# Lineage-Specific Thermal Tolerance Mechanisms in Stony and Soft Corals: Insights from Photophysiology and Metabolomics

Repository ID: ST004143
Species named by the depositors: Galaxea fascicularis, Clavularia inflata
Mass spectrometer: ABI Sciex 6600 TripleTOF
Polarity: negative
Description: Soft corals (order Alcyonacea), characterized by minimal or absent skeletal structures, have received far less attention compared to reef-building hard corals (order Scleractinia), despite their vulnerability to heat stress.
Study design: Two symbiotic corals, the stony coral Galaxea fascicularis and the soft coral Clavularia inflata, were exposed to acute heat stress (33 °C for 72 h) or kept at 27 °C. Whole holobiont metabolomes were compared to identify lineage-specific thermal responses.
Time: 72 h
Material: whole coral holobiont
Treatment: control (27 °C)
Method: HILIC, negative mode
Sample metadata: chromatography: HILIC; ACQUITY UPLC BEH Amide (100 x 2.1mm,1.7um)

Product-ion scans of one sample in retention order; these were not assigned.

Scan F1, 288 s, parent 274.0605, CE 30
strong | 58.029 / 99.026
weak | 61.985

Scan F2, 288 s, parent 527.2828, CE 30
strong | 483.267 / 527.284
weak | 265.147 / 395.936 / 426.261 / 483.298

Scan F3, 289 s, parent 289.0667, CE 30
strong | 61.986 / 130.088

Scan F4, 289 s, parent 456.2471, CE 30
strong | 302.107

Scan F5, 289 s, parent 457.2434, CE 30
strong | 309.145 / 413.229 / 440.209 / 440.228 / 457.246
weak | 217.003 / 323.178 / 422.220

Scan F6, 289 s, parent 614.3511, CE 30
strong | 570.302 / 570.329 / 614.351
weak | 584.311

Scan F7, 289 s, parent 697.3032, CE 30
strong | 665.277 / 697.297

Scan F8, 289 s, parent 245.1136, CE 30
strong | 45.036 / 166.992

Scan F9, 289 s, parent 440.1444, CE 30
strong | 270.970 / 278.098
weak | 71.015

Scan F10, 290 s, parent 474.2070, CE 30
strong | 128.036 / 267.150 / 285.146 / 285.158 / 400.190 / 412.220 / 430.188 / 430.202 / 444.237
weak | 61.989 / 315.165 / 412.181

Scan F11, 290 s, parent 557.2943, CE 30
strong | 557.288
weak | 59.013

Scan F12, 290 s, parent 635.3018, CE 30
strong | 635.304
weak | 486.230 / 591.282

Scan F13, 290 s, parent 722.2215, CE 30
strong | 594.269 / 722.213
weak | 626.247

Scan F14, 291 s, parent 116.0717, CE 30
strong | 116.069

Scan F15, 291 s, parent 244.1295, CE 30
strong | 61.989
weak | 63.993

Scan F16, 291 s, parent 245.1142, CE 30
strong | 43.022 / 45.034 / 61.986 / 116.948

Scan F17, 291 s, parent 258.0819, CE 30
strong | 61.989 / 116.072

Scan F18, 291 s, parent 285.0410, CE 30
strong | 59.011 / 205.023

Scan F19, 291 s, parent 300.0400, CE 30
strong | 80.966

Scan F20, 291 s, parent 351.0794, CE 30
strong | 154.018 / 209.026 / 317.088 / 317.097
weak | 266.147

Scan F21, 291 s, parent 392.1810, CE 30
strong | 260.129

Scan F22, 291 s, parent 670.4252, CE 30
strong | 670.348 / 670.418 / 670.443

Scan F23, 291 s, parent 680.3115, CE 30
strong | 680.322

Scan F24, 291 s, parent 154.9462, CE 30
strong | 59.014
weak | 76.971

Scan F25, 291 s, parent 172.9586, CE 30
strong | 136.938 / 154.945
weak | 76.969

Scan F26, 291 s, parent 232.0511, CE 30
strong | 98.974 / 142.967
weak | 61.988

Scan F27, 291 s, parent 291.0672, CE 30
strong | 116.929 / 212.933 / 254.952

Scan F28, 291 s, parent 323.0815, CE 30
strong | 112.046 / 126.029 / 158.957 / 282.866

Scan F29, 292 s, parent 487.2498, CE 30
strong | 487.253
weak | 457.231

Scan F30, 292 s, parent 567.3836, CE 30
strong | 567.386

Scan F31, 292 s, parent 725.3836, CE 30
strong | 725.380
weak | 681.362

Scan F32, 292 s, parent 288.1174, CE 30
strong | 74.024 / 172.105 / 184.104
weak | 59.013 / 111.064 / 113.075 / 129.065 / 130.084 / 141.068 / 170.006 / 201.092

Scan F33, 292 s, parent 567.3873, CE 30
strong | 567.392
weak | 242.160 / 415.140 / 421.281

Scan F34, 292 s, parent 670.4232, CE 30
strong | 626.405 / 670.419
weak | 626.371 / 628.420 / 652.305

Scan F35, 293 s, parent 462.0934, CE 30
strong | 462.095
weak | 61.995 / 96.959 / 198.065 / 241.003 / 259.030 / 361.047 / 432.194

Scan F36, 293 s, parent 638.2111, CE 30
strong | 142.050 / 185.093 / 245.054 / 263.069 / 638.210
weak | 120.014 / 142.060 / 167.077 / 184.056 / 495.164 / 592.162

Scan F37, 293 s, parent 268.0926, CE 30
strong | 98.960 / 108.057 / 136.087 / 180.083
weak | 59.014 / 61.988 / 81.042 / 81.048 / 126.054 / 132.057 / 134.072

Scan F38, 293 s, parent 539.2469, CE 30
strong | 495.224
weak | 190.057 / 211.082 / 324.120 / 331.094 / 420.192 / 438.204 / 449.531 / 450.658 / 452.762 / 504.194 / 521.205 / 539.254

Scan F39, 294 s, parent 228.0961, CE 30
strong | 79.953 / 120.059

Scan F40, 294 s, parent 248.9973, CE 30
strong | 248.980

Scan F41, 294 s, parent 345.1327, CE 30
strong | 59.018 / 61.991 / 74.023 / 115.084 / 116.062 / 129.022 / 187.108
weak | 130.087

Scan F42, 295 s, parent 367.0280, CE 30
strong | 113.023 / 145.034 / 157.033 / 169.033 / 186.035 / 187.039 / 217.054 / 247.066 / 277.074 / 307.083
weak | 59.015 / 114.017 / 115.018 / 125.020

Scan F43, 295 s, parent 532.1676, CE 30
strong | 61.988
weak | 514.252

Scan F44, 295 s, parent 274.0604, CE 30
strong | 61.989 / 116.073
weak | 59.014

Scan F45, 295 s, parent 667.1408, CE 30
strong | 667.145
weak | 667.362

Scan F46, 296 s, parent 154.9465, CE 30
strong | 59.014
weak | 76.972

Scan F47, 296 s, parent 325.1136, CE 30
strong | 94.029

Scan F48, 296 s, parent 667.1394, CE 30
strong | 667.140
weak | 667.236

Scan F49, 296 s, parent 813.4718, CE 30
strong | 769.430 / 813.479
weak | 667.142

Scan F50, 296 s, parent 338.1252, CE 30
strong | 248.976
weak | 58.997

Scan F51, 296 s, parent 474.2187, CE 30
strong | 386.157 / 386.176 / 430.196
weak | 61.991 / 96.972 / 386.219

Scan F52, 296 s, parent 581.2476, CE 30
strong | 581.249
weak | 46.996 / 116.076 / 293.133 / 432.194

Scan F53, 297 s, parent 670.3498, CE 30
strong | 670.146 / 670.361 / 670.416
weak | 670.349 / 670.372 / 670.441

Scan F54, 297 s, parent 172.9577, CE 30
strong | 136.939
weak | 76.974 / 154.950

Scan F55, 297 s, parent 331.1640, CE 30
strong | 61.989 / 136.091 / 144.072 / 258.927

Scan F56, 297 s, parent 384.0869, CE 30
strong | 59.011 / 242.066 / 321.959
weak | 61.987

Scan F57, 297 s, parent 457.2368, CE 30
strong | 215.110 / 394.901

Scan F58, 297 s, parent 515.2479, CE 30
strong | 471.213 / 471.250 / 485.231 / 485.253

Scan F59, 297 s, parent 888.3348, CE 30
strong | 888.343
weak | 568.288 / 844.326

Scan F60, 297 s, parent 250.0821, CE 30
strong | 61.986

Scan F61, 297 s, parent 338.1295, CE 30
strong | 58.997 / 248.980
weak | 61.989

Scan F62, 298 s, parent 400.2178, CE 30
strong | 88.039 / 158.093 / 158.101 / 159.073 / 310.186

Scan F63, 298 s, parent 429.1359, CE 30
strong | 61.989
weak | 394.195

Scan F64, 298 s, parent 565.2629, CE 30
strong | 171.083 / 521.239 / 565.258

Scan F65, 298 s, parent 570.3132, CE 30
strong | 570.328

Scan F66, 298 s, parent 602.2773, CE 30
strong | 602.278

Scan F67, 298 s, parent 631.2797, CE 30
strong | 403.927 / 631.284

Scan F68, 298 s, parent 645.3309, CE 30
strong | 539.246 / 645.332

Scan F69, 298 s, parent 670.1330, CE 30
strong | 670.127 / 670.161 / 670.362

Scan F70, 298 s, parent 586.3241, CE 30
strong | 586.326
weak | 114.057 / 116.066 / 246.116 / 300.988 / 303.139 / 344.188 / 402.207 / 427.268 / 471.231 / 471.261 / 542.296 / 556.303

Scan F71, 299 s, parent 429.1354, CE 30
strong | 61.989

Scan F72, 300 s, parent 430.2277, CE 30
strong | 61.988 / 386.205
weak | 74.024 / 126.064 / 127.052 / 144.077 / 145.059 / 265.123 / 267.187 / 342.206 / 394.020 / 430.224

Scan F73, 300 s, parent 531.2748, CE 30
strong | 487.247 / 487.272 / 501.261
weak | 61.989 / 443.215 / 443.235 / 531.281

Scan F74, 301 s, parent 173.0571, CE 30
strong | 136.939
weak | 41.999 / 44.015 / 76.970 / 154.949

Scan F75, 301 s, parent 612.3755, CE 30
strong | 427.265 / 612.372
weak | 114.055 / 201.122 / 314.226 / 371.197 / 371.274 / 409.241 / 428.289 / 442.290 / 442.312 / 499.331 / 594.261 / 594.377

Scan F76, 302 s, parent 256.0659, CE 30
strong | 61.988 / 67.028 / 114.046
weak | 114.056

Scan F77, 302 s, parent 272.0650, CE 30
strong | 59.016 / 61.989

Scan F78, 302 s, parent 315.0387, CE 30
strong | 59.012 / 80.966 / 141.022 / 214.976

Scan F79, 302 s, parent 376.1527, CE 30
strong | 249.116 / 341.111

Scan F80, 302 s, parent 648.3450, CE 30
strong | 427.274 / 612.380
weak | 648.349

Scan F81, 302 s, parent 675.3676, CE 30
strong | 61.989 / 612.362 / 675.362
weak | 116.077 / 427.266 / 612.417

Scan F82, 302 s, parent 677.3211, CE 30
strong | 61.988 / 598.264 / 614.374 / 615.286 / 659.298 / 659.318 / 677.322
weak | 63.994

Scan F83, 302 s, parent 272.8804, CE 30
strong | 116.932 / 236.870

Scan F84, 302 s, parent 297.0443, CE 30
strong | 76.973 / 138.985

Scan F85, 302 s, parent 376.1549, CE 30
strong | 126.056

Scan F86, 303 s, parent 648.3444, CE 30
strong | 612.375
weak | 427.265

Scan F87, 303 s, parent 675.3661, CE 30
strong | 61.989 / 612.372 / 675.360
weak | 428.283 / 499.307

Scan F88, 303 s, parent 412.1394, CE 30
strong | 152.995 / 325.102

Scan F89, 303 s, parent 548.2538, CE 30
strong | 416.167 / 504.220
weak | 152.996 / 460.198

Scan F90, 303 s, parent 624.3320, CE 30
strong | 624.333
weak | 249.057 / 449.102

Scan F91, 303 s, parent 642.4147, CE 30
strong | 598.390 / 642.412
